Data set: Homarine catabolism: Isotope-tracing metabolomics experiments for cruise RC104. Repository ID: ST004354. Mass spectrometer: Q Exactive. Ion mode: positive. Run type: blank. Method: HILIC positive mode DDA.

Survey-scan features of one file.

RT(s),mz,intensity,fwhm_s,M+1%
101,398.2534,1.2e4,26,-
101,378.1908,1.1e4,20,-
101,400.2900,1.1e4,16,-
101,594.3116,1.0e4,16,-
101,172.1694,1.0e4,16,-
101,306.1544,1.0e4,10,-
101,338.2534,1.0e4,25,-
101,510.2547,8.9e3,14,-
101,229.1908,8.3e3,10,-
101,426.2329,8.0e3,14,-
102,254.1595,3.7e4,13,-
102,265.1464,3.6e4,14,-
102,416.2487,3.2e4,17,-
102,183.1015,2.7e4,26,-
102,297.1905,2.1e4,17,-
102,345.1516,2.0e4,17,-
102,382.2219,1.5e4,30,-
102,221.1696,1.4e4,32,-
102,278.1595,1.3e4,33,-
102,406.2430,1.3e4,23,-
102,411.2051,1.2e4,14,-
102,408.2385,1.2e4,30,-
102,346.2220,1.2e4,34,-
102,318.2272,1.2e4,16,-
102,538.2855,1.2e4,32,-
102,119.0857,1.2e4,42,-
102,364.2324,1.1e4,17,-
102,380.2064,1.1e4,32,-
102,346.2585,1.1e4,11,-
102,330.2271,1.1e4,14,-
102,376.2115,1.1e4,30,-
102,60.0451,9.7e3,24,-
102,268.1752,9.6e3,10,-
102,192.1381,8.8e3,16,-
102,308.1852,8.6e3,13,-
103,432.2803,3.0e4,23,-
103,468.2118,2.1e4,11,-
103,394.2584,1.9e4,31,-
103,366.2270,1.8e4,33,-
103,363.2156,1.7e4,26,-
